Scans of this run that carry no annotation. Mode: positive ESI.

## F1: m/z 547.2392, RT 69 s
62.981=8;76.997=6;104.992=100;121.051=5;128.954=51;140.068=5;155.068=5;157.026=5;164.920=4;171.063=18;186.996=52;216.099=4;228.983=5;241.003=10;244.094=4;258.131=5;260.087=4;268.999=96;270.002=6;292.960=20;433.004=16;515.007=14

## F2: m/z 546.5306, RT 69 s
62.981=4;64.977=6;76.997=7;104.992=100;128.954=60;159.001=2;164.920=4;186.996=55;187.999=2;228.984=5;241.004=8;246.923=3;260.087=2;268.998=77;270.002=4;292.960=14;316.921=5;351.002=3;374.962=2;405.009=2;433.004=13;515.007=12

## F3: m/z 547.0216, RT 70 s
62.981=2;104.992=52;128.954=11;186.995=40;228.983=2;241.003=4;268.999=100;270.002=6;292.959=9;351.001=5;374.962=3;433.004=27;434.007=2;456.965=3;515.007=28;516.010=3;538.968=3

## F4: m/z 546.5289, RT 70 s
64.977=4;76.997=3;104.992=100;128.954=28;186.995=63;187.999=2;228.984=5;241.003=4;268.999=97;270.002=5;292.960=13;316.921=2;351.001=5;374.962=3;433.004=24;434.007=2;515.007=21;516.011=3;538.968=2

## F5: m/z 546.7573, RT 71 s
104.992=47;128.954=7;186.996=39;228.984=2;241.003=2;268.999=100;270.002=5;292.960=7;351.001=6;433.004=32;434.007=3;456.965=3;515.007=35;516.010=4;538.968=3

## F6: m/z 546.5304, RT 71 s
64.977=3;76.997=2;104.992=99;128.954=24;186.995=64;187.998=2;228.984=4;241.003=3;268.999=100;270.002=6;292.960=12;351.001=6;374.962=3;433.004=27;434.007=2;456.965=2;515.007=24;516.010=3;538.967=2

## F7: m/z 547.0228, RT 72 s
64.977=4;76.997=3;104.992=100;128.954=32;186.996=63;187.999=2;228.984=5;241.003=4;268.999=98;270.002=5;292.960=14;316.920=3;351.001=5;374.963=3;433.004=23;434.007=2;456.965=2;515.007=21;516.010=3

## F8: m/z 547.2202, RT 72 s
62.982=2;104.992=56;128.954=14;186.996=42;228.984=3;241.003=3;268.999=100;270.002=6;292.960=11;351.001=5;374.962=3;392.989=2;433.005=26;434.007=2;456.965=3;515.008=27;516.011=3;538.969=4

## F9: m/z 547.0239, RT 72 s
64.977=5;76.997=4;104.992=100;128.954=44;164.920=3;186.996=61;187.999=2;228.984=5;241.003=4;246.923=2;268.999=90;270.002=5;292.960=15;316.921=4;351.002=4;374.962=2;433.004=19;456.965=2;515.008=17;516.010=2

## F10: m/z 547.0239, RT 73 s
104.992=58;128.954=16;186.996=43;228.984=3;241.003=3;268.999=100;270.002=6;292.960=12;351.001=5;374.962=3;392.989=2;433.004=25;434.007=2;456.965=3;515.007=25;516.010=3;538.968=4

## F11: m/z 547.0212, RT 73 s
64.977=5;76.997=2;104.992=100;128.954=43;164.920=2;186.995=61;187.999=3;228.984=6;241.003=3;246.924=2;268.999=90;270.002=5;292.960=15;316.921=4;351.001=4;374.962=2;433.004=19;456.965=2;515.007=17

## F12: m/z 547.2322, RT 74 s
104.992=52;128.954=11;186.995=41;228.983=3;268.999=100;270.002=6;292.959=10;351.001=5;374.962=3;392.989=2;433.004=26;434.007=2;456.965=3;515.007=26;516.010=3;538.968=4

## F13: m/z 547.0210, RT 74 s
64.977=4;104.992=100;128.954=32;186.995=61;187.999=2;228.984=5;268.998=92;270.002=5;292.959=14;316.921=3;351.001=5;374.962=3;433.004=21;434.007=2;456.965=2;515.007=20;516.010=2;538.968=2

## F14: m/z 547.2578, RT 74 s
104.992=50;128.954=10;186.996=40;228.984=3;268.999=100;270.002=6;292.960=9;351.001=6;374.962=3;433.004=28;434.007=3;456.965=3;515.007=29;516.010=4;538.968=4

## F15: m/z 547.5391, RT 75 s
64.977=4;104.992=100;128.954=34;186.995=62;187.998=2;228.984=6;268.999=94;270.002=5;292.960=15;316.921=3;351.001=5;374.962=3;433.004=22;434.007=2;456.965=2;515.007=21;516.010=2;538.967=2

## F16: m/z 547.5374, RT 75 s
104.992=53;128.954=15;186.995=41;228.983=3;268.999=100;270.002=6;292.960=11;351.001=5;374.962=3;392.989=2;433.004=24;434.007=3;456.965=3;515.007=23;516.010=3;538.968=4

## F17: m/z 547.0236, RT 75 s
64.977=5;104.992=100;128.954=44;186.996=60;187.999=2;228.984=6;268.998=91;270.002=6;292.960=15;316.921=4;351.001=4;374.962=3;433.004=20;456.965=2;515.007=18;516.010=2

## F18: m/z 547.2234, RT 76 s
104.992=51;128.954=12;186.995=41;228.984=3;268.999=100;270.002=6;292.960=10;351.001=5;374.962=3;392.989=2;433.004=26;434.007=2;456.965=3;515.007=26;516.010=3;538.968=4

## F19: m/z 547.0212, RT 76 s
64.977=4;104.992=100;128.954=31;186.995=62;187.999=2;228.983=5;268.998=93;270.002=5;292.960=14;316.920=3;351.001=5;374.962=3;433.004=23;434.007=2;456.965=2;515.007=20;516.010=2;538.968=2

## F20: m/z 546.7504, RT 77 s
104.992=46;128.953=6;186.995=39;228.983=2;268.999=100;270.002=6;292.959=6;351.001=6;374.962=2;433.004=33;434.007=3;456.965=2;515.007=36;516.010=4;538.968=3

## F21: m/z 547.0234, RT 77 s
64.977=2;104.992=99;128.954=18;186.995=61;187.998=2;228.983=4;268.998=100;270.002=6;292.960=11;351.001=6;374.962=3;433.004=30;434.007=3;456.965=2;515.007=27;516.010=3;538.968=3

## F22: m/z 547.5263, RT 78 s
104.992=45;128.953=4;186.995=38;268.999=100;270.002=6;292.959=4;351.001=7;433.004=36;434.007=3;515.007=41;516.010=5;538.967=2

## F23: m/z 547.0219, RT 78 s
104.992=97;128.954=12;186.995=60;187.998=2;228.983=3;268.998=100;270.002=6;292.959=9;351.001=7;374.962=2;433.004=32;434.007=3;515.007=31;516.010=4;538.968=2

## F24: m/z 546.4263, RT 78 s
104.992=46;128.953=3;186.995=38;268.998=100;270.002=6;292.959=4;351.001=7;433.004=38;434.007=3;515.007=44;516.010=5;538.967=2

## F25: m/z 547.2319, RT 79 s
104.992=95;128.953=10;186.995=59;187.998=2;228.983=3;268.999=100;270.002=5;292.959=8;351.001=6;433.004=33;434.007=3;515.007=32;516.010=4;538.968=2

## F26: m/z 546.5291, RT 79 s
104.992=45;128.953=4;186.995=39;268.999=100;270.002=6;284.972=3;292.959=5;351.001=7;433.004=36;434.007=4;515.007=43;516.010=5;538.968=2

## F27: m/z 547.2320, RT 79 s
64.977=2;104.992=97;128.954=17;186.995=60;187.998=2;202.969=2;228.983=4;268.998=100;270.002=6;284.972=4;292.959=11;351.001=6;374.962=3;433.004=30;434.007=3;456.965=3;515.007=29;516.010=3;530.980=2;538.968=3

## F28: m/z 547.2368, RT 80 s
104.992=51;128.953=10;186.995=40;202.969=2;228.983=3;268.998=100;270.002=5;284.972=6;292.959=9;351.001=6;374.962=3;433.004=28;434.007=3;448.977=2;456.965=3;515.007=30;516.010=4;530.980=3;538.967=4

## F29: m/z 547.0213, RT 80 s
64.977=5;104.992=100;120.966=4;128.954=45;144.928=2;186.995=58;187.999=3;202.969=4;228.983=6;268.998=86;270.002=5;284.972=10;292.960=17;316.920=5;351.001=4;374.962=3;433.004=18;448.977=3;456.965=2;515.007=16;530.980=3;538.967=2

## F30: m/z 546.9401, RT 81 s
62.981=9;64.977=6;104.992=100;121.051=6;128.954=84;144.927=4;164.920=5;171.062=6;186.995=46;228.983=8;268.998=73;270.002=5;292.959=23;316.921=6;351.000=3;374.961=4;392.989=3;398.923=3;433.004=12;456.965=4;515.006=9;538.967=3

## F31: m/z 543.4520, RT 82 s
58.065=2;62.981=11;64.977=8;84.963=3;94.040=3;104.992=88;121.051=8;128.954=100;144.927=3;164.920=6;171.063=8;186.995=30;228.983=6;234.917=3;268.998=34;270.001=3;292.959=18;316.920=6;374.962=2;398.923=3;433.005=3;480.925=2

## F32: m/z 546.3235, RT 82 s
58.065=2;62.981=4;64.977=8;67.028=2;104.992=26;128.954=100;144.927=3;164.920=4;186.995=6;234.917=4;268.998=3;292.959=3;316.920=3;340.881=2

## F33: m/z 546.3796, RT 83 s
58.065=3;59.073=2;62.981=11;64.977=8;84.963=3;94.040=2;104.992=74;121.051=10;128.954=100;135.044=3;144.927=3;164.920=8;171.063=4;186.995=21;204.913=2;228.983=4;234.917=4;236.149=3;268.998=20;292.959=11;316.921=5

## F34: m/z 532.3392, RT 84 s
58.065=5;59.073=3;62.981=10;64.977=7;76.997=2;84.963=3;94.040=5;104.992=61;121.051=11;128.954=100;135.044=4;144.927=3;164.920=9;171.063=4;186.995=15;204.913=2;228.984=3;234.917=3;236.149=3;268.998=11;292.959=8;316.920=4

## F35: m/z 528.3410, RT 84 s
58.065=6;62.981=5;64.977=6;67.029=4;84.963=3;104.992=16;107.049=3;128.954=100;144.927=2;164.920=6;186.995=2;234.917=3;340.881=2

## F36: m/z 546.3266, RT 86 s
58.065=14;62.981=4;64.977=6;67.029=5;77.038=3;104.992=9;107.049=5;128.954=100;164.920=6;234.917=2;340.880=2

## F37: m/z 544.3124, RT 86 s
58.065=20;59.060=2;62.982=4;64.977=5;67.029=6;77.038=4;84.963=2;104.992=7;107.049=5;128.953=100;144.928=2;164.920=6

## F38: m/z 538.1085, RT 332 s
44.049=2;45.033=25;46.065=2;55.054=2;58.065=15;59.060=100;60.062=2;67.029=2;68.024=4;77.038=8;79.054=3;89.059=9;91.054=7;93.069=2;99.044=3;105.070=2;107.049=3;115.054=2;116.107=8;139.073=3;349.183=6;393.209=2

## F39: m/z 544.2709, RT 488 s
45.033=100;55.017=2;55.054=4;59.060=46;67.054=3;77.038=6;79.054=4;81.069=3;87.044=4;89.059=30;91.054=7;93.069=3;95.085=2;105.069=5;107.085=3;109.064=2;115.054=3;119.085=3;128.062=2;131.085=2;133.085=2;133.100=2

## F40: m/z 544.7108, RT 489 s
45.033=37;59.049=9;59.060=65;87.044=5;89.059=100;90.063=4;91.054=4;103.075=5;105.069=3;115.054=3;119.086=2;128.062=2;131.069=3;133.086=72;134.090=4;177.112=21;221.137=3;327.200=3;371.226=10;393.209=20;394.212=3;473.220=2

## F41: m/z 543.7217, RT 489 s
45.033=100;55.017=2;55.054=4;59.048=6;59.060=46;65.038=2;67.054=3;77.038=6;79.054=3;81.069=3;87.044=4;89.059=32;91.054=7;93.069=3;95.085=2;99.044=2;105.069=4;107.085=3;115.054=3;119.085=3;128.062=2;133.085=2

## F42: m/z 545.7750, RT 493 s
45.033=4;59.060=100;77.038=4;79.053=4;81.069=3;87.044=6;89.059=11;91.054=7;93.069=4;95.085=4;105.069=6;107.085=4;115.054=4;119.085=4;121.064=3;123.080=3;128.062=4;131.084=3;133.085=9;133.099=5;145.100=4;177.112=4

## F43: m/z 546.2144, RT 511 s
45.033=13;59.060=70;80.049=67;81.055=9;81.068=3;87.044=4;89.059=44;91.054=4;100.073=3;101.078=23;105.069=4;117.055=3;119.085=3;131.070=3;133.086=43;146.060=5;177.112=16;180.121=100;181.124=11;221.137=3;415.253=10;437.235=9

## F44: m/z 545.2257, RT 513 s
45.033=62;45.052=13;53.038=8;55.053=3;59.060=24;73.083=10;77.038=3;80.049=100;81.054=8;81.068=3;87.044=3;89.059=28;91.054=4;101.078=14;105.069=2;133.085=3;180.120=33;181.124=3;437.235=3

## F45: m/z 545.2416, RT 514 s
45.033=7;59.060=22;80.049=77;81.055=11;89.059=27;100.072=4;101.078=27;118.065=3;133.085=25;146.060=7;177.112=9;180.121=100;181.124=11;198.184=3;258.206=2;415.253=6;437.235=6

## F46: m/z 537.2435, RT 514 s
45.033=37;45.052=12;53.038=8;55.053=2;59.060=23;73.083=9;77.038=2;80.050=100;81.054=9;81.068=2;87.044=2;89.059=17;91.054=4;101.078=14;117.057=2;180.121=33;181.124=3

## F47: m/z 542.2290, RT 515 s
45.033=25;45.052=12;53.038=8;55.053=3;59.060=25;73.083=10;77.038=3;79.054=2;80.049=100;81.054=9;81.068=3;87.044=2;89.059=12;91.054=5;101.078=14;105.069=2;117.057=2;118.065=2;180.120=35;181.124=3

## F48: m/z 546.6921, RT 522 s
59.060=100;80.049=22;87.044=7;89.059=8;91.054=7;101.078=8;105.069=6;115.075=6;119.085=5;128.062=5;131.070=5;133.085=10;133.099=5;149.095=5;180.121=39;181.123=5;182.049=8;215.153=5;261.159=8;343.172=5;348.252=8;489.289=5

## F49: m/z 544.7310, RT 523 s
59.060=100;77.038=4;80.049=19;87.044=5;89.059=7;91.054=6;101.078=7;105.069=5;107.085=5;115.053=5;115.075=5;119.085=5;131.070=4;133.085=8;133.099=5;147.090=5;149.095=5;180.121=31;182.049=5;215.153=5;261.159=8;348.252=6

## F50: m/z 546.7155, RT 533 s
45.033=16;59.060=100;77.038=5;87.044=6;89.059=72;91.054=7;105.069=7;115.053=5;115.075=6;119.085=5;128.061=5;131.070=7;133.085=82;134.090=4;177.112=36;180.120=6;221.137=8;322.248=5;345.187=11;459.279=34;460.282=8;481.261=19

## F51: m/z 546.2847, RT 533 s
45.033=100;55.053=8;57.033=5;59.060=65;67.053=5;69.069=5;77.038=9;79.054=7;81.069=6;87.044=7;89.059=62;91.054=12;93.069=6;95.085=5;105.069=8;107.085=5;115.054=6;119.085=5;128.061=4;133.085=10;133.099=5;481.261=9

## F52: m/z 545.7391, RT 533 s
45.033=18;59.060=83;87.044=7;89.059=84;91.054=5;105.069=5;115.075=5;119.085=4;131.070=6;133.085=100;134.090=6;175.095=4;177.111=45;180.120=5;221.137=9;265.163=4;345.187=9;415.252=4;459.279=44;460.282=9;481.261=22;482.264=5

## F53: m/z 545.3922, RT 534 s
45.033=100;55.053=6;57.033=4;59.060=51;65.038=3;67.053=4;69.069=3;77.038=7;79.053=5;81.069=4;87.044=7;89.059=60;91.054=10;93.069=5;95.085=4;105.069=6;107.085=4;115.054=4;119.085=4;133.085=9;133.099=4;481.261=9

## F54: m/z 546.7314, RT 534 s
45.033=18;59.060=76;87.044=6;89.059=86;91.054=5;105.070=5;115.075=5;119.085=4;131.070=6;133.085=100;134.089=6;177.112=44;178.115=4;180.120=4;221.138=9;265.163=5;345.187=9;415.252=4;459.279=43;460.282=9;481.261=22;482.264=5

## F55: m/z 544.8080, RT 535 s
45.033=100;55.053=7;57.033=4;59.060=50;65.038=4;67.053=4;69.069=4;77.038=8;79.053=6;81.069=4;87.044=7;89.059=63;91.054=10;93.069=5;95.085=4;105.069=6;107.085=4;115.054=4;119.085=4;133.085=9;133.099=5;481.261=9

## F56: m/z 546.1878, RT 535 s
45.033=18;59.060=89;87.043=7;89.059=85;91.054=6;105.069=6;115.075=5;128.061=5;131.070=6;133.085=100;134.089=6;172.132=5;177.111=46;180.120=5;221.137=9;265.163=5;345.187=9;459.279=41;460.282=9;481.261=22;482.264=5;533.315=5

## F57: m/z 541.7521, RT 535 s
45.033=100;55.053=8;57.033=5;59.060=62;67.053=5;69.069=4;77.038=9;79.054=6;81.069=6;87.043=8;89.059=61;91.054=11;93.069=6;95.085=5;105.069=7;107.085=6;115.054=5;119.085=6;128.061=4;133.085=10;133.099=5;481.261=9

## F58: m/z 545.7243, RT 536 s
45.033=15;59.060=100;87.043=7;89.059=65;91.054=6;105.069=6;107.085=5;115.054=5;115.075=5;119.085=5;128.061=5;131.070=7;133.085=78;172.133=7;177.112=36;202.179=5;221.137=8;345.188=9;459.279=30;460.282=6;481.261=15;533.315=10

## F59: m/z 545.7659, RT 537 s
45.033=10;59.060=100;87.043=6;89.059=42;91.054=8;95.085=5;105.069=7;115.054=5;119.085=5;121.063=5;128.061=5;131.069=5;133.085=51;145.100=5;172.133=8;177.112=25;202.179=10;221.137=6;345.187=9;459.278=16;481.260=9;533.315=16

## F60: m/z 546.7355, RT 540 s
45.033=4;59.060=100;77.038=9;79.054=10;87.044=7;89.059=10;91.054=8;105.069=7;107.085=5;115.054=5;119.085=5;121.064=4;128.061=5;133.082=19;134.072=11;140.072=29;172.133=10;177.112=6;198.097=20;202.180=9;345.188=9;533.315=8

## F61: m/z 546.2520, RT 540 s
59.060=100;77.038=10;79.054=11;87.044=7;89.059=9;91.054=8;93.069=5;105.069=7;106.065=6;107.085=6;112.077=8;115.054=5;119.085=5;128.061=5;133.078=35;134.072=14;138.065=8;140.072=61;172.133=9;198.097=40;202.180=6;345.188=8

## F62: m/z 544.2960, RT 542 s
45.033=23;51.022=9;55.053=12;59.060=100;65.038=8;67.053=9;70.048=8;77.038=35;79.054=16;81.069=9;85.066=13;87.043=10;89.059=15;91.054=22;93.069=9;98.096=8;105.069=13;118.052=10;124.046=10;133.077=26;133.100=8;198.097=11

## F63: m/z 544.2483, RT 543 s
59.060=90;77.038=7;79.053=7;89.059=8;91.054=7;93.069=4;105.069=7;106.065=6;107.085=6;112.077=13;128.061=4;133.076=79;134.077=8;138.065=12;140.072=100;141.075=6;161.095=4;172.133=8;195.087=7;198.097=65;199.102=5;347.203=5

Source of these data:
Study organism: Water
Study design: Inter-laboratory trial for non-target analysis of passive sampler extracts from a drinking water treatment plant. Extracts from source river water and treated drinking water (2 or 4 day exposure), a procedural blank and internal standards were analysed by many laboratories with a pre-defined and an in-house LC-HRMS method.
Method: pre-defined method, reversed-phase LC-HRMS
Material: river water passive sampler extract
Accession: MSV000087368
